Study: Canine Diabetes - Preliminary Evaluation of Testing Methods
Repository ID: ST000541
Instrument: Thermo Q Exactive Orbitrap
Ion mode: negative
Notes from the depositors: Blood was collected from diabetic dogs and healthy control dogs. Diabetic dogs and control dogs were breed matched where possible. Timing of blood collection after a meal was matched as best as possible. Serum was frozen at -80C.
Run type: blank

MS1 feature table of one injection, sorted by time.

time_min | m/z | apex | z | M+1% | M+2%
8.61 | 92.928 | 6.7e4 | - | - | -
8.63 | 234.911 | 2.9e4 | - | - | -
8.66 | 98.024 | 7.0e4 | - | - | -
8.66 | 94.980 | 3.1e4 | - | - | -
8.66 | 94.925 | 4.7e4 | - | - | -
8.71 | 429.210 | 3.6e4 | 1 | 12 | -
8.71 | 92.928 | 6.4e4 | - | - | -
8.72 | 228.994 | 5.9e4 | - | - | -
8.72 | 94.925 | 4.9e4 | - | - | -
8.72 | 145.087 | 3.4e4 | - | - | -
8.73 | 217.108 | 5.6e4 | 1 | 12 | -
8.73 | 261.134 | 3.9e4 | - | - | -
8.74 | 187.098 | 3.3e4 | - | - | -
8.75 | 93.007 | 1.0e5 | - | - | -
8.75 | 481.265 | 4.4e4 | - | - | -
8.75 | 157.087 | 4.0e4 | - | - | -
8.77 | 127.076 | 4.5e4 | - | - | -
8.77 | 98.024 | 6.7e4 | 1 | 5 | -
8.77 | 78.958 | 2.2e4 | - | - | -
8.78 | 93.007 | 1.1e5 | 1 | 2 | -
8.78 | 239.054 | 3.4e4 | - | - | -
8.81 | 481.265 | 3.8e4 | 1 | 27 | -
8.81 | 98.024 | 6.1e4 | - | - | -
8.82 | 305.160 | 2.5e4 | - | - | -
8.82 | 92.928 | 6.8e4 | - | - | -
8.84 | 93.007 | 1.1e5 | - | - | -
8.87 | 98.024 | 6.8e4 | - | - | -
8.87 | 92.974 | 4.0e4 | - | - | -
8.87 | 201.113 | 5.7e4 | 1 | 12 | -
8.87 | 78.958 | 2.1e4 | - | - | -
8.88 | 259.118 | 2.7e4 | - | - | -
8.89 | 107.036 | 2.4e4 | - | - | -
8.91 | 93.007 | 1.1e5 | - | - | -
8.91 | 92.928 | 6.7e4 | - | - | -
8.91 | 94.925 | 4.7e4 | - | - | -
8.92 | 372.901 | 3.8e4 | - | - | -
8.92 | 94.995 | 2.3e4 | - | - | -
8.92 | 84.951 | 2.2e4 | - | - | -
8.93 | 361.223 | 1.4e5 | 1 | 19 | -
8.93 | 90.981 | 4.3e4 | - | - | -
8.94 | 98.024 | 6.4e4 | - | - | -
8.95 | 92.974 | 3.6e4 | - | - | -
8.97 | 91.029 | 2.3e4 | - | - | -
8.97 | 78.958 | 2.2e4 | - | - | -
8.98 | 98.024 | 5.8e4 | 1 | 4 | -
8.98 | 94.925 | 4.9e4 | - | - | -
9.00 | 231.124 | 4.2e4 | 1 | 16 | -
9.00 | 185.082 | 2.2e4 | - | - | -
9.01 | 378.918 | 3.8e4 | - | - | -
9.01 | 429.210 | 4.0e4 | 1 | 22 | -
9.03 | 93.007 | 1.1e5 | - | - | -
9.04 | 94.925 | 4.7e4 | - | - | -
9.04 | 232.914 | 8.0e4 | - | - | -
9.05 | 92.928 | 7.6e4 | - | - | -
9.07 | 82.971 | 6.7e4 | - | - | -
9.07 | 98.024 | 5.8e4 | - | - | -
9.08 | 226.966 | 2.4e4 | - | - | -
9.08 | 90.981 | 4.2e4 | - | - | -
9.09 | 149.024 | 5.4e4 | - | - | -
9.11 | 92.928 | 6.3e4 | - | - | -
9.12 | 159.102 | 4.2e4 | - | - | -
9.13 | 98.024 | 5.6e4 | - | - | -
9.15 | 94.980 | 2.8e4 | - | - | -
9.15 | 463.255 | 2.3e4 | - | - | -
9.20 | 252.136 | 2.5e4 | - | - | -
9.21 | 91.029 | 2.3e4 | - | - | -
9.22 | 243.123 | 1.2e5 | 1 | 12 | -
9.22 | 92.928 | 7.4e4 | - | - | -
9.22 | 253.144 | 3.0e4 | - | - | -
9.22 | 243.947 | 2.7e4 | - | - | -
9.22 | 178.949 | 1.0e5 | - | - | -
9.22 | 271.050 | 9.4e4 | 1 | 10 | -
9.22 | 98.024 | 6.1e4 | - | - | -
9.22 | 277.067 | 5.2e4 | - | - | -
9.22 | 94.925 | 5.0e4 | - | - | -
9.22 | 165.019 | 4.9e4 | 1 | 6 | -
9.22 | 125.097 | 3.7e4 | - | - | -
9.22 | 223.074 | 2.3e4 | - | - | -
9.23 | 93.007 | 1.2e5 | - | - | -
9.23 | 339.037 | 2.4e4 | - | - | -
9.24 | 159.979 | 2.5e4 | - | - | -
9.25 | 94.925 | 4.7e4 | - | - | -
9.26 | 91.029 | 2.1e4 | - | - | -
9.28 | 320.886 | 4.6e4 | - | - | -
9.29 | 92.928 | 7.3e4 | - | - | -
9.31 | 145.087 | 1.1e5 | - | - | -
9.33 | 94.925 | 5.0e4 | - | - | -
9.34 | 143.071 | 2.4e4 | - | - | -
9.34 | 91.029 | 2.6e4 | - | - | -
9.37 | 72.993 | 2.1e4 | - | - | -
9.37 | 243.123 | 5.0e4 | 1 | 15 | -
9.37 | 345.228 | 2.1e4 | - | - | -
9.38 | 199.097 | 5.7e4 | - | - | -
9.38 | 92.974 | 4.3e4 | - | - | -
9.41 | 93.007 | 1.2e5 | - | - | -
9.43 | 98.024 | 5.5e4 | - | - | -
9.43 | 345.228 | 2.2e4 | - | - | -
9.45 | 98.024 | 5.5e4 | - | - | -
9.46 | 88.988 | 1.4e5 | - | - | -
9.46 | 214.145 | 4.6e4 | - | - | -
9.47 | 94.925 | 5.1e4 | - | - | -
9.47 | 169.087 | 4.2e4 | - | - | -
9.48 | 128.878 | 2.8e4 | - | - | -
9.48 | 92.928 | 7.0e4 | - | - | -
9.49 | 227.092 | 1.1e5 | 1 | 12 | -
9.49 | 172.868 | 4.6e4 | - | - | -
9.49 | 78.958 | 2.1e4 | - | - | -
9.51 | 94.980 | 3.3e4 | - | - | -
9.51 | 154.996 | 2.0e4 | - | - | -
9.53 | 126.881 | 4.2e4 | - | - | -
9.53 | 92.928 | 6.8e4 | - | - | -
9.53 | 98.024 | 5.7e4 | - | - | -
9.55 | 93.007 | 1.1e5 | - | - | -
9.57 | 98.024 | 5.8e4 | - | - | -
9.57 | 90.980 | 4.5e4 | - | - | -
9.58 | 243.123 | 6.0e4 | 1 | 12 | -
9.61 | 88.988 | 1.1e5 | - | - | -
9.62 | 94.925 | 4.2e4 | - | - | -
9.62 | 96.960 | 3.9e4 | - | - | -
9.63 | 343.212 | 7.0e4 | 1 | 25 | -
9.64 | 91.030 | 2.6e4 | - | - | -
9.65 | 88.988 | 1.0e5 | - | - | -
9.67 | 310.931 | 9.8e4 | - | - | -
9.68 | 112.954 | 2.1e4 | - | - | -
9.69 | 199.097 | 3.5e4 | - | - | -
9.69 | 189.113 | 6.1e4 | - | - | -
9.70 | 171.103 | 5.6e4 | - | - | -
9.70 | 237.113 | 1.1e5 | 1 | 14 | -
9.73 | 92.928 | 7.4e4 | - | - | -
9.76 | 98.024 | 5.6e4 | - | - | -
9.76 | 155.071 | 2.3e4 | - | - | -
9.78 | 83.036 | 2.9e4 | - | - | -
9.79 | 92.928 | 7.0e4 | - | - | -
9.79 | 88.004 | 6.3e4 | - | - | -
9.82 | 127.076 | 4.1e4 | - | - | -
9.84 | 92.928 | 6.7e4 | - | - | -
9.84 | 244.985 | 2.5e4 | - | - | -
9.84 | 93.007 | 1.1e5 | - | - | -
9.85 | 223.095 | 6.0e4 | 1 | 13 | -
9.87 | 160.976 | 2.9e4 | - | - | -
9.87 | 98.024 | 5.9e4 | - | - | -
9.88 | 343.212 | 1.0e5 | 1 | 21 | -
9.92 | 92.928 | 7.6e4 | - | - | -
9.92 | 92.974 | 3.5e4 | - | - | -
9.93 | 170.871 | 7.0e4 | - | - | -
9.93 | 88.004 | 5.2e4 | - | - | -
9.94 | 344.216 | 2.1e4 | - | - | -
9.95 | 213.055 | 2.3e4 | - | - | -
9.97 | 93.007 | 1.1e5 | - | - | -
9.97 | 241.108 | 7.7e4 | 1 | 17 | -
9.98 | 239.092 | 2.6e4 | - | - | -
9.99 | 155.071 | 4.5e4 | - | - | -
10.00 | 137.024 | 9.5e4 | 1 | 6 | -
10.00 | 112.954 | 2.1e4 | - | - | -
10.02 | 228.160 | 7.2e4 | 1 | 14 | -
10.02 | 193.090 | 2.7e4 | - | - | -
10.04 | 90.981 | 4.4e4 | - | - | -
10.04 | 211.097 | 3.5e4 | - | - | -
10.05 | 171.103 | 2.4e4 | - | - | -
10.06 | 93.007 | 1.1e5 | - | - | -
10.08 | 98.024 | 5.6e4 | - | - | -
10.08 | 91.030 | 2.7e4 | - | - | -
10.10 | 94.925 | 5.2e4 | - | - | -
10.10 | 113.017 | 2.1e4 | - | - | -
10.11 | 253.108 | 3.3e4 | - | - | -
10.14 | 92.928 | 7.0e4 | - | - | -
10.18 | 239.092 | 2.2e4 | - | - | -
10.20 | 533.130 | 4.0e4 | 1 | 26 | -
10.21 | 98.024 | 4.9e4 | - | - | -
10.21 | 93.007 | 1.1e5 | - | - | -
10.23 | 94.925 | 4.3e4 | - | - | -
10.24 | 347.244 | 1.3e5 | 1 | 21 | -
10.24 | 93.007 | 1.1e5 | - | - | -
10.24 | 181.087 | 3.2e4 | - | - | -
10.25 | 159.102 | 3.7e4 | - | - | -
10.27 | 213.113 | 5.5e4 | 1 | 11 | -
10.28 | 155.071 | 5.3e4 | 1 | 6 | -
10.29 | 281.003 | 3.7e4 | - | - | -
10.30 | 264.012 | 6.0e4 | 1 | 12 | -
10.30 | 181.001 | 2.7e4 | - | - | -
10.30 | 180.030 | 2.2e4 | - | - | -
10.32 | 98.024 | 5.3e4 | - | - | -
10.32 | 115.015 | 2.7e4 | - | - | -
10.33 | 93.007 | 1.1e5 | - | - | -
10.35 | 225.113 | 4.2e4 | 1 | 14 | -
10.38 | 92.975 | 3.2e4 | - | - | -
10.38 | 439.247 | 5.1e4 | 1 | 22 | 32
10.39 | 449.276 | 9.3e4 | 1 | 27 | 4
10.40 | 201.113 | 2.5e4 | - | - | -
10.41 | 211.097 | 5.7e4 | 1 | 14 | -
10.41 | 90.981 | 4.3e4 | - | - | -
10.42 | 93.007 | 1.1e5 | - | - | -
10.43 | 213.113 | 2.1e4 | - | - | -
10.43 | 207.051 | 1.4e5 | - | - | -
10.43 | 113.024 | 1.4e5 | - | - | -
10.43 | 143.035 | 8.3e4 | - | - | -
10.43 | 99.008 | 7.0e4 | - | - | -
10.43 | 101.024 | 5.0e4 | - | - | -
10.43 | 127.040 | 4.5e4 | - | - | -
10.43 | 127.003 | 4.4e4 | - | - | -
